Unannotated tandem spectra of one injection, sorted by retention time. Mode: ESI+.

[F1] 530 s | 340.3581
| m/z | rel. int. |
|---|---|
| 340.358 | 100 |
| 338.343 | 31 |
| 322.317 | 7 |
| 321.318 | 7 |
| 300.177 | 5 |
| 276.285 | 6 |
| 233.227 | 6 |
| 223.258 | 6 |
| 199.182 | 5 |
| 181.153 | 5 |
| 135.112 | 5 |
| 125.135 | 5 |
| 123.123 | 6 |
| 121.099 | 8 |

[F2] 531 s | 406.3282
| m/z | rel. int. |
|---|---|
| 406.330 | 100 |
| 386.304 | 6 |
| 360.338 | 8 |
| 358.745 | 6 |
| 319.152 | 6 |
| 293.989 | 5 |
| 292.991 | 7 |
| 284.276 | 6 |
| 267.186 | 7 |
| 250.178 | 9 |
| 249.177 | 6 |
| 143.904 | 7 |
| 108.041 | 7 |
| 95.086 | 6 |

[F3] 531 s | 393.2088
| m/z | rel. int. |
|---|---|
| 393.211 | 100 |
| 391.178 | 14 |
| 377.025 | 13 |
| 370.270 | 19 |
| 349.177 | 13 |
| 339.240 | 13 |
| 328.223 | 14 |
| 325.232 | 15 |
| 318.126 | 12 |
| 312.894 | 12 |
| 265.029 | 12 |
| 255.270 | 14 |
| 161.083 | 15 |
| 149.024 | 45 |

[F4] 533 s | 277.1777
| m/z | rel. int. |
|---|---|
| 277.179 | 100 |
| 275.208 | 12 |
| 275.175 | 8 |
| 275.114 | 6 |
| 245.234 | 6 |
| 239.890 | 7 |
| 234.980 | 7 |
| 219.173 | 11 |
| 203.109 | 7 |
| 201.163 | 6 |
| 160.053 | 8 |
| 143.926 | 6 |
| 123.081 | 7 |
| 114.147 | 8 |

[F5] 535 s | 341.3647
| m/z | rel. int. |
|---|---|
| 341.361 | 100 |
| 339.344 | 37 |
| 327.200 | 21 |
| 322.340 | 22 |
| 297.176 | 19 |
| 283.288 | 20 |
| 255.906 | 21 |
| 248.073 | 22 |
| 241.238 | 22 |
| 207.211 | 20 |
| 172.134 | 25 |
| 165.086 | 23 |
| 145.834 | 20 |
| 133.088 | 20 |

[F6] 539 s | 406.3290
| m/z | rel. int. |
|---|---|
| 406.334 | 100 |
| 404.366 | 22 |
| 404.312 | 16 |
| 393.337 | 16 |
| 363.246 | 16 |
| 362.335 | 31 |
| 361.324 | 43 |
| 360.324 | 66 |
| 322.165 | 18 |
| 250.176 | 17 |
| 226.129 | 17 |
| 222.038 | 16 |
| 209.955 | 19 |
| 173.117 | 16 |

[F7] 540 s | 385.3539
| m/z | rel. int. |
|---|---|
| 383.288 | 12 |
| 341.247 | 8 |
| 339.346 | 17 |
| 338.341 | 100 |
| 324.324 | 10 |
| 321.801 | 10 |
| 257.225 | 7 |
| 220.184 | 9 |
| 217.107 | 8 |
| 199.168 | 8 |
| 159.030 | 9 |
| 141.098 | 8 |
| 138.020 | 9 |
| 132.996 | 8 |

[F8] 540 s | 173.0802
| m/z | rel. int. |
|---|---|
| 173.079 | 100 |
| 171.058 | 8 |
| 161.973 | 5 |
| 149.085 | 9 |
| 138.982 | 8 |
| 135.927 | 9 |
| 133.938 | 8 |
| 132.943 | 9 |

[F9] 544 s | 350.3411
| m/z | rel. int. |
|---|---|
| 350.343 | 100 |
| 348.696 | 9 |
| 338.874 | 7 |
| 315.301 | 9 |
| 312.328 | 7 |
| 309.194 | 9 |
| 306.711 | 7 |
| 304.258 | 14 |
| 303.304 | 7 |
| 292.263 | 8 |
| 258.321 | 8 |
| 233.036 | 8 |
| 199.986 | 10 |
| 156.136 | 8 |

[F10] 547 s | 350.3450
| m/z | rel. int. |
|---|---|
| 350.342 | 100 |
| 348.322 | 7 |
| 331.775 | 8 |
| 309.298 | 8 |
| 304.265 | 7 |
| 258.960 | 8 |
| 223.079 | 8 |
| 217.192 | 8 |
| 174.996 | 7 |
| 165.168 | 7 |
| 156.179 | 7 |
| 151.085 | 8 |
| 114.060 | 8 |
| 86.977 | 8 |

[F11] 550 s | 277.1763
| m/z | rel. int. |
|---|---|
| 277.177 | 100 |
| 275.172 | 7 |
| 275.110 | 13 |
| 272.827 | 10 |
| 259.114 | 8 |
| 257.241 | 8 |
| 256.065 | 9 |
| 235.988 | 8 |
| 220.178 | 9 |
| 218.002 | 9 |
| 191.144 | 10 |
| 163.114 | 9 |
| 147.083 | 10 |
| 132.902 | 11 |

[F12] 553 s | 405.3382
| m/z | rel. int. |
|---|---|
| 405.340 | 55 |
| 403.318 | 60 |
| 403.223 | 100 |
| 389.799 | 68 |
| 367.184 | 57 |
| 346.040 | 53 |
| 310.057 | 55 |
| 290.212 | 59 |
| 288.193 | 57 |
| 275.096 | 63 |
| 250.172 | 81 |
| 236.988 | 54 |
| 217.090 | 61 |
| 124.087 | 71 |

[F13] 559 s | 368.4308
| m/z | rel. int. |
|---|---|
| 368.428 | 100 |
| 366.323 | 8 |
| 366.142 | 13 |
| 348.282 | 8 |
| 348.167 | 9 |
| 345.936 | 11 |
| 344.023 | 7 |
| 328.065 | 9 |
| 322.237 | 10 |
| 290.060 | 8 |
| 261.080 | 9 |
| 237.886 | 7 |
| 182.984 | 8 |
| 182.941 | 8 |

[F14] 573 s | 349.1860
| m/z | rel. int. |
|---|---|
| 349.185 | 100 |
| 347.250 | 5 |
| 343.145 | 3 |
| 321.316 | 5 |
| 311.046 | 4 |
| 305.261 | 6 |
| 298.044 | 4 |
| 292.276 | 3 |
| 263.002 | 4 |
| 215.861 | 3 |
| 149.022 | 3 |
| 142.120 | 3 |
| 135.117 | 4 |
| 88.027 | 3 |

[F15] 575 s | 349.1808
| m/z | rel. int. |
|---|---|
| 349.185 | 100 |
| 347.262 | 5 |
| 347.177 | 10 |
| 328.191 | 6 |
| 309.200 | 5 |
| 306.269 | 5 |
| 304.268 | 11 |
| 304.264 | 15 |
| 277.059 | 5 |
| 266.852 | 5 |
| 221.150 | 5 |
| 216.811 | 5 |
| 162.049 | 5 |
| 107.086 | 6 |

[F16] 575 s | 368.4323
| m/z | rel. int. |
|---|---|
| 368.427 | 100 |
| 366.323 | 10 |
| 366.162 | 9 |
| 366.135 | 9 |
| 351.343 | 8 |
| 325.982 | 9 |
| 324.314 | 8 |
| 323.259 | 8 |
| 300.277 | 8 |
| 265.962 | 10 |
| 230.879 | 8 |
| 227.132 | 8 |
| 198.975 | 9 |
| 179.180 | 8 |

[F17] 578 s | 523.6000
| m/z | rel. int. |
|---|---|
| 523.601 | 100 |
| 521.399 | 28 |
| 521.350 | 18 |
| 521.262 | 46 |
| 456.933 | 17 |
| 372.432 | 16 |
| 361.198 | 17 |
| 354.067 | 16 |
| 351.179 | 17 |
| 334.058 | 16 |
| 255.238 | 16 |
| 225.223 | 15 |
| 199.902 | 15 |
| 161.068 | 16 |

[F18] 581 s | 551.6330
| m/z | rel. int. |
|---|---|
| 551.632 | 100 |
| 540.498 | 8 |
| 529.484 | 8 |
| 509.969 | 8 |
| 509.004 | 11 |
| 503.312 | 8 |
| 481.288 | 8 |
| 479.553 | 8 |
| 310.015 | 8 |
| 237.126 | 8 |
| 232.126 | 9 |
| 200.865 | 8 |
| 163.163 | 10 |
| 80.923 | 9 |

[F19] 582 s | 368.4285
| m/z | rel. int. |
|---|---|
| 368.425 | 100 |
| 366.316 | 10 |
| 366.285 | 9 |
| 366.130 | 11 |
| 365.231 | 13 |
| 364.137 | 11 |
| 355.075 | 9 |
| 329.193 | 10 |
| 328.238 | 9 |
| 324.157 | 9 |
| 275.271 | 9 |
| 272.046 | 8 |
| 217.081 | 8 |
| 140.107 | 9 |

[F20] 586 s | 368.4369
| m/z | rel. int. |
|---|---|
| 366.369 | 49 |
| 366.329 | 62 |
| 366.139 | 100 |
| 342.272 | 50 |
| 324.246 | 51 |
| 302.833 | 73 |
| 301.135 | 50 |
| 283.191 | 52 |
| 265.259 | 53 |
| 219.008 | 56 |
| 153.060 | 53 |
| 142.935 | 64 |
| 140.963 | 56 |
| 135.024 | 49 |

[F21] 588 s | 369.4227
| m/z | rel. int. |
|---|---|
| 367.307 | 42 |
| 367.169 | 100 |
| 367.111 | 36 |
| 356.105 | 37 |
| 355.063 | 43 |
| 331.181 | 42 |
| 325.332 | 47 |
| 303.973 | 40 |
| 282.271 | 43 |
| 268.867 | 47 |
| 253.171 | 46 |
| 244.994 | 43 |
| 203.064 | 48 |
| 200.853 | 38 |

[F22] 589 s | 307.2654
| m/z | rel. int. |
|---|---|
| 305.159 | 100 |
| 305.089 | 5 |
| 296.950 | 4 |
| 290.253 | 3 |
| 277.814 | 3 |
| 268.713 | 3 |
| 235.832 | 4 |
| 223.097 | 4 |
| 222.765 | 4 |
| 220.175 | 3 |
| 172.986 | 4 |
| 167.191 | 3 |
| 139.048 | 3 |
| 95.889 | 3 |

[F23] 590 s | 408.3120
| m/z | rel. int. |
|---|---|
| 406.331 | 100 |
| 406.264 | 20 |
| 405.720 | 12 |
| 405.258 | 20 |
| 386.738 | 14 |
| 376.323 | 18 |
| 371.174 | 11 |
| 369.281 | 11 |
| 368.752 | 12 |
| 367.039 | 12 |
| 278.255 | 12 |
| 275.769 | 13 |
| 250.174 | 19 |
| 97.921 | 11 |

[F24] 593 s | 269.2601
| m/z | rel. int. |
|---|---|
| 269.261 | 100 |
| 267.184 | 14 |
| 267.155 | 13 |
| 267.123 | 12 |
| 237.190 | 12 |
| 230.055 | 13 |
| 226.254 | 24 |
| 193.124 | 12 |
| 174.063 | 13 |
| 163.003 | 12 |
| 153.171 | 12 |
| 129.992 | 13 |
| 124.118 | 13 |
| 122.055 | 12 |

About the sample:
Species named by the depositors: Homo sapiens
Acquired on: maXis
Preparation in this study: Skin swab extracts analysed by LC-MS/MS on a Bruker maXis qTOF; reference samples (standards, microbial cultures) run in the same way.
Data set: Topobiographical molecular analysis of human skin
